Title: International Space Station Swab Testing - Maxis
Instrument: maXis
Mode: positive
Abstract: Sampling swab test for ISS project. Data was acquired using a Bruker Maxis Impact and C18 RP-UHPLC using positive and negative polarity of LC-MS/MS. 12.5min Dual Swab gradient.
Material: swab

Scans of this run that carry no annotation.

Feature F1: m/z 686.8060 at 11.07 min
686.8057 | 1000; 667.7928 | 84; 667.4580 | 74; 668.1263 | 44; 668.4589 | 21; 447.2958 | 19; 438.2914 | 18; 679.4683 | 16; 505.3414 | 14; 621.4236 | 13; 467.3130 | 12; 438.7936 | 11; 409.2723 | 11; 389.2538 | 10; 525.3550 | 9; 563.3882 | 8; 496.8375 | 8; 503.3277 | 8; 313.2007 | 7; 409.7689 | 7; 680.4634 | 7; 467.8204 | 7; 506.3392 | 6; 157.1232 | 6; 554.8795 | 6

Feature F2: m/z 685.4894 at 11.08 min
667.4569 | 1000; 667.7917 | 881; 496.3315 | 375; 668.1262 | 357; 467.3132 | 355; 679.4636 | 337; 447.2959 | 331; 438.2896 | 329; 505.3393 | 317; 389.2546 | 304; 525.3531 | 296; 409.2699 | 293; 621.4206 | 234; 563.3837 | 218; 554.3801 | 217; 175.1333 | 213; 668.4636 | 194; 438.7918 | 193; 448.3049 | 187; 467.8186 | 182; 380.2475 | 171; 371.2438 | 166; 115.0752 | 161; 379.2426 | 160; 117.0915 | 156; 466.3042 | 143; 351.2299 | 140; 380.7487 | 137

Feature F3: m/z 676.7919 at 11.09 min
676.7908 | 1000; 365.1388 | 427; 337.1054 | 216; 467.3095 | 191; 438.2946 | 126; 389.2549 | 118; 496.3340 | 115; 447.2964 | 110; 409.2686 | 109; 438.7917 | 106; 525.3536 | 82; 496.8319 | 74; 117.0928 | 70; 408.2629 | 69; 661.7866 | 63; 175.1342 | 61; 437.2810 | 61; 467.8139 | 59; 380.2520 | 59; 505.3451 | 57; 612.4203 | 57; 351.2275 | 54; 466.3031 | 53; 525.8587 | 53; 366.1429 | 52; 445.2822 | 51; 157.1047 | 48; 380.7478 | 46

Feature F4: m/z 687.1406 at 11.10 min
687.1404 | 1000; 667.7930 | 36; 667.4609 | 34; 668.1271 | 18; 438.2910 | 17; 679.4629 | 16; 467.3141 | 15; 447.2950 | 13; 621.4235 | 12; 496.3319 | 11; 380.2497 | 11; 505.3371 | 11; 409.2679 | 10; 389.2547 | 10; 563.3831 | 9; 117.0917 | 8; 525.3541 | 8; 409.7723 | 7; 351.2279 | 7; 668.4592 | 7; 554.3782 | 6; 467.8111 | 5; 525.8545 | 5; 331.2086 | 5

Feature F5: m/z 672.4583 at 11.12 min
668.7939 | 1000; 669.1298 | 450; 669.4644 | 387; 672.4536 | 306; 668.4648 | 285; 87.0485 | 209; 447.2957 | 196; 563.3780 | 162; 621.4241 | 138; 166.1287 | 127; 108.0872 | 121; 117.0915 | 120; 667.8020 | 120; 176.1380 | 96; 233.1748 | 94; 670.4515 | 94; 668.1486 | 93; 371.2448 | 91; 157.1030 | 91; 661.4534 | 89; 669.8074 | 89; 554.3928 | 87; 467.8114 | 85; 467.3094 | 84; 452.2894 | 81; 365.1543 | 76; 475.2976 | 76; 506.3375 | 72

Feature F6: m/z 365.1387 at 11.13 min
365.1372 | 1000; 243.0991 | 98; 363.1854 | 55; 121.0622 | 50; 184.9848 | 48; 123.0416 | 31

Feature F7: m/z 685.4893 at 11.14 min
447.2959 | 1000; 679.4666 | 912; 467.3134 | 856; 496.3319 | 845; 438.2916 | 783; 389.2554 | 712; 505.3389 | 691; 563.3809 | 660; 409.2700 | 652; 621.4232 | 620; 438.7964 | 612; 380.2467 | 568; 667.4555 | 537; 525.3569 | 527; 175.1341 | 445; 667.7960 | 437; 351.2274 | 425; 467.8120 | 408; 117.0922 | 382; 583.3935 | 382; 554.3799 | 375; 680.4710 | 356; 313.2034 | 344; 496.8310 | 323; 371.2415 | 320; 409.7716 | 310; 186.1253 | 292; 506.3421 | 266

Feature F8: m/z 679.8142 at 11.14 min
676.7907 | 1000; 677.1253 | 981; 677.4609 | 893; 365.1394 | 582; 409.2702 | 562; 447.2968 | 482; 438.2924 | 433; 677.7941 | 430; 467.3111 | 404; 496.3332 | 320; 389.2543 | 309; 337.1077 | 305; 505.3419 | 304; 380.2464 | 286; 467.8126 | 248; 525.3500 | 233; 438.7907 | 230; 175.1342 | 213; 351.2275 | 197; 117.0922 | 178; 331.2099 | 176; 409.7721 | 173; 496.8366 | 168; 621.4214 | 161; 524.3490 | 142; 371.2400 | 139; 313.1990 | 137; 554.3765 | 131

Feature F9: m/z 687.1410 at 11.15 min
687.1404 | 1000; 685.4421 | 24; 409.2695 | 13; 467.3135 | 13; 679.4651 | 12; 438.2890 | 12; 447.2958 | 12; 496.3340 | 11; 621.4219 | 10; 380.2481 | 10; 505.3387 | 10; 389.2521 | 9; 563.3807 | 9; 438.7930 | 7; 525.3573 | 7; 667.4565 | 7; 667.7942 | 7; 409.7718 | 6; 117.0927 | 6; 496.8360 | 6; 351.2269 | 6; 554.3779 | 6; 175.1336 | 5

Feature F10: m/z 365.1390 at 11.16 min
365.1392 | 1000; 243.0991 | 83; 105.0325 | 52; 363.1689 | 35; 223.0980 | 30; 132.9868 | 29; 237.1165 | 27; 307.1928 | 24; 363.2272 | 24

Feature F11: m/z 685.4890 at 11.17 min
438.2895 | 1000; 409.2698 | 933; 679.4659 | 888; 447.2958 | 796; 467.3115 | 788; 389.2542 | 680; 505.3383 | 593; 380.2486 | 588; 563.3773 | 564; 496.3333 | 545; 467.8119 | 479; 438.7914 | 471; 621.4241 | 462; 525.3535 | 436; 554.3754 | 396; 409.7727 | 377; 496.8344 | 354; 175.1343 | 351; 117.0914 | 312; 680.4749 | 288; 351.2274 | 285; 186.1250 | 284; 525.8550 | 277; 583.3929 | 255; 313.2019 | 254; 331.2141 | 231; 554.8762 | 224; 622.4227 | 223

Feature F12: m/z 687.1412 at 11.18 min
687.1405 | 1000; 685.4412 | 33; 447.2950 | 16; 467.3123 | 14; 389.2554 | 12; 679.4648 | 12; 621.4223 | 11; 438.2893 | 11; 409.2707 | 11; 496.3334 | 10; 505.3394 | 9; 525.3527 | 8; 380.2488 | 8; 563.3791 | 8; 438.7916 | 6; 467.8134 | 6; 117.0924 | 6; 680.4681 | 5; 409.7711 | 5

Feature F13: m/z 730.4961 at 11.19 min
730.4949 | 1000; 686.4439 | 153; 687.4641 | 85; 687.1398 | 78; 686.8026 | 29; 503.8243 | 27; 503.3148 | 24; 409.2669 | 22; 687.8007 | 20; 337.1134 | 19; 679.4722 | 19; 229.1054 | 18; 621.4194 | 17; 403.2368 | 17; 533.3483 | 17; 445.2783 | 16; 706.1378 | 16; 467.3153 | 16; 467.8093 | 15; 287.1490 | 15; 474.3080 | 15; 345.1794 | 15; 496.3319 | 15; 680.4743 | 15; 338.2267 | 14; 648.4297 | 14; 215.1226 | 13; 519.3232 | 13

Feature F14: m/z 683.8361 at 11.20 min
447.2955 | 1000; 438.2898 | 905; 409.2689 | 904; 467.3117 | 863; 679.4645 | 863; 621.4249 | 800; 389.2538 | 797; 505.3388 | 730; 496.3326 | 571; 467.8122 | 538; 525.3551 | 537; 680.4689 | 522; 563.3837 | 520; 438.7943 | 489; 380.2492 | 467; 409.7728 | 429; 186.1257 | 429; 496.8347 | 413; 680.7203 | 409; 680.9721 | 408; 380.7504 | 370; 117.0930 | 356; 351.2268 | 329; 554.3735 | 323; 175.1347 | 297; 313.1995 | 289; 233.1747 | 280; 681.4681 | 274

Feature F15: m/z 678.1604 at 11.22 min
438.2912 | 1000; 467.3120 | 824; 409.2701 | 734; 380.2494 | 606; 447.2950 | 527; 389.2543 | 503; 496.3338 | 491; 525.3557 | 406; 175.1344 | 388; 467.8131 | 379; 117.0925 | 364; 496.8362 | 337; 365.1393 | 322; 438.7921 | 322; 563.3812 | 309; 371.2430 | 302; 505.3401 | 278; 380.7517 | 260; 525.8550 | 255; 233.1769 | 244; 554.3765 | 241; 186.1250 | 238; 337.1093 | 238; 409.7696 | 238; 157.1032 | 217; 351.2278 | 209; 583.3914 | 193; 313.2028 | 188

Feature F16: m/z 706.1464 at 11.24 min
687.1398 | 1000; 686.8054 | 920; 706.1511 | 565; 687.4753 | 554; 687.8077 | 227; 365.1389 | 136; 688.1450 | 85; 495.2704 | 39; 686.4664 | 28; 115.0786 | 24; 380.2507 | 24; 607.3893 | 23; 551.3388 | 19; 686.9458 | 19; 379.2433 | 17; 679.4739 | 17; 525.3529 | 16; 438.2883 | 15; 563.3828 | 15; 366.1383 | 14; 681.4594 | 14; 184.8913 | 14; 331.2076 | 14; 342.2246 | 14; 117.0944 | 13; 356.0739 | 13; 281.1348 | 13; 703.5317 | 13

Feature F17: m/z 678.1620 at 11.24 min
438.2911 | 1000; 409.2705 | 994; 496.3334 | 884; 380.2496 | 830; 447.2962 | 818; 389.2565 | 678; 467.3109 | 668; 525.3532 | 644; 438.7928 | 623; 175.1344 | 543; 365.1367 | 515; 505.3371 | 494; 117.0918 | 427; 371.2437 | 427; 467.8105 | 421; 351.2284 | 411; 409.7722 | 365; 496.8324 | 345; 554.3757 | 335; 186.1249 | 326; 313.2009 | 295; 583.3960 | 283; 525.8575 | 275; 337.1084 | 274; 554.8813 | 264; 563.3812 | 262; 157.1046 | 243; 400.2635 | 235

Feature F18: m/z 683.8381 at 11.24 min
438.2901 | 1000; 409.2692 | 996; 467.3123 | 929; 389.2551 | 901; 679.4646 | 884; 447.2964 | 858; 380.2485 | 758; 621.4205 | 737; 505.3376 | 713; 496.3326 | 602; 438.7940 | 575; 525.3551 | 562; 680.4706 | 550; 563.3820 | 526; 351.2260 | 473; 409.7715 | 469; 467.8140 | 463; 313.2010 | 436; 117.0922 | 416; 186.1252 | 376; 525.8577 | 367; 554.3721 | 357; 371.2454 | 340; 496.8361 | 333; 157.1040 | 322; 175.1346 | 298; 680.7233 | 283; 331.2129 | 279

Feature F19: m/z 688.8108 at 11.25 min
687.1408 | 1000; 686.8060 | 872; 686.4573 | 15

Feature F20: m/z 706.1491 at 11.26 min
706.1514 | 1000; 686.8060 | 957; 687.1401 | 913; 687.4738 | 530; 687.8065 | 199; 365.1389 | 132; 688.1409 | 70; 438.2903 | 26; 115.0747 | 26; 409.2664 | 25; 366.1470 | 25; 679.4624 | 22; 525.3461 | 22; 380.2460 | 19; 688.4784 | 19; 506.3362 | 19; 505.3397 | 18; 583.8980 | 18; 503.3253 | 17; 467.3110 | 17; 561.3751 | 16; 583.3892 | 16; 524.3383 | 15; 612.4111 | 15; 496.3421 | 15; 686.6371 | 15; 686.4568 | 14; 687.3311 | 14

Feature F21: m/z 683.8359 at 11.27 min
447.2954 | 1000; 438.2906 | 990; 679.4637 | 930; 409.2700 | 928; 467.3119 | 913; 496.3319 | 908; 389.2535 | 817; 380.2477 | 796; 505.3361 | 665; 525.3542 | 599; 467.8129 | 578; 680.4694 | 574; 563.3803 | 546; 409.7711 | 543; 621.4244 | 529; 438.7935 | 508; 175.1337 | 450; 117.0926 | 425; 496.8357 | 405; 525.8546 | 361; 554.3727 | 347; 680.9705 | 346; 313.2003 | 317; 351.2273 | 315; 186.1250 | 311; 680.7163 | 282; 583.3998 | 275; 380.7509 | 261

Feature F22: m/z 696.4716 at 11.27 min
696.4737 | 1000; 496.3347 | 87; 680.7910 | 72; 681.1334 | 71; 438.2928 | 70; 115.0750 | 58; 554.8763 | 51; 467.3083 | 50; 679.4597 | 48; 447.2912 | 45; 583.8946 | 43; 525.3557 | 42; 157.1072 | 42; 467.8152 | 42; 553.3569 | 39; 496.8376 | 39; 694.4747 | 39; 186.1246 | 38; 693.1312 | 36; 99.0814 | 36; 495.3397 | 34; 409.2614 | 34; 438.7920 | 34; 365.1342 | 33; 505.3307 | 33; 525.8557 | 31; 583.3846 | 31; 423.7650 | 29

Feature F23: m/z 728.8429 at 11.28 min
685.4360 | 1000; 687.1415 | 845; 686.8052 | 842; 686.4407 | 531; 687.4731 | 472; 287.1476 | 282; 706.8121 | 227; 447.3022 | 226; 532.3447 | 213; 705.8163 | 204; 474.2938 | 199; 706.4820 | 194; 705.4854 | 191; 331.2127 | 189; 345.1931 | 182; 687.8127 | 179; 706.1561 | 176; 403.2430 | 166; 503.3226 | 164; 445.7817 | 157; 525.8524 | 153; 409.2709 | 151; 461.2816 | 138; 467.3075 | 134; 561.3757 | 133; 445.2873 | 127; 288.1538 | 126; 505.3407 | 124

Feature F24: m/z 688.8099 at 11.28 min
687.1404 | 1000; 686.8055 | 883; 686.4641 | 12

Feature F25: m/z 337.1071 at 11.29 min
337.1075 | 1000; 97.1027 | 183; 335.1796 | 116; 135.1163 | 94; 296.3324 | 93; 121.1016 | 84; 139.1110 | 82; 149.1337 | 78; 95.0863 | 76; 97.0643 | 75; 172.0878 | 60; 83.0865 | 58; 303.3004 | 53; 100.0826 | 52; 93.0747 | 50; 223.0925 | 50

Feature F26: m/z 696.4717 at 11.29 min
696.4734 | 1000; 438.2907 | 63; 680.7960 | 62; 175.1336 | 51; 115.0766 | 49; 496.3286 | 48; 389.2555 | 37; 447.2979 | 37; 554.3723 | 37; 583.4083 | 37; 612.4147 | 32; 437.2851 | 32; 681.1343 | 32; 438.7913 | 32; 157.1242 | 31; 351.2243 | 31; 380.2485 | 30; 681.4854 | 29; 563.3796 | 29; 467.3026 | 28; 505.3391 | 28; 679.4683 | 28; 81.0327 | 27; 117.0929 | 27; 186.1255 | 27; 99.0807 | 26; 342.2096 | 25; 503.3290 | 25

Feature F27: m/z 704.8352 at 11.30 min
686.8040 | 1000; 687.1432 | 883; 687.4748 | 381; 365.1390 | 270; 687.8061 | 165; 688.1461 | 110; 679.4653 | 102; 409.2688 | 81; 389.2557 | 73; 467.3105 | 67; 438.2878 | 62; 445.2828 | 60; 366.1469 | 59; 447.2934 | 57; 554.3743 | 47; 563.3787 | 47; 175.1339 | 45; 438.7913 | 44; 437.2944 | 42; 215.1445 | 41; 525.3552 | 41; 313.1966 | 40; 351.2272 | 40; 380.2458 | 35; 621.4212 | 34; 687.2372 | 33; 688.4797 | 32; 123.0437 | 32

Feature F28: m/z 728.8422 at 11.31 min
685.4434 | 1000; 686.8052 | 937; 687.1401 | 761; 706.4866 | 664; 687.4734 | 512; 686.4467 | 494; 706.8185 | 490; 706.1537 | 469; 445.2819 | 399; 467.3085 | 361; 287.1458 | 353; 705.8162 | 311; 707.1588 | 284; 474.3010 | 250; 705.4784 | 243; 438.2929 | 212; 389.2560 | 208; 403.2340 | 203; 447.3012 | 199; 532.3485 | 192; 687.8204 | 185; 229.1064 | 177; 461.2758 | 162; 503.3125 | 148; 123.0420 | 146; 416.2637 | 144; 337.1043 | 134; 345.1886 | 134

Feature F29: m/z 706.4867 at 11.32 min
706.4872 | 1000; 687.1407 | 311; 686.8061 | 276; 687.4750 | 154; 687.8106 | 62; 365.1384 | 48; 688.1425 | 30; 380.2462 | 20; 554.3750 | 19; 679.4636 | 18; 621.4224 | 17; 447.2900 | 16; 438.2906 | 16; 467.3067 | 15; 389.2527 | 14; 467.8216 | 14; 496.3282 | 14; 409.2709 | 12; 117.0926 | 11; 496.8361 | 11; 408.2602 | 11; 612.4220 | 11; 688.4771 | 11; 505.3436 | 10; 525.3516 | 10; 495.3260 | 9; 81.0321 | 8; 409.7724 | 8

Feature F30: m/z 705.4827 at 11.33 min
705.4811 | 1000; 686.8063 | 504; 687.1391 | 461; 687.4742 | 264; 365.1393 | 121; 687.8088 | 111; 438.2884 | 46; 496.3357 | 46; 505.3380 | 42; 563.3800 | 39; 467.3084 | 38; 409.2713 | 36; 380.2477 | 34; 525.3574 | 31; 371.2458 | 28; 688.1387 | 27; 117.0914 | 25; 409.7779 | 23; 447.2919 | 23; 621.4346 | 23; 554.3751 | 22; 679.4638 | 22; 389.2504 | 21; 99.0811 | 20; 366.1396 | 20; 408.2637 | 18; 438.7920 | 18; 680.4739 | 18
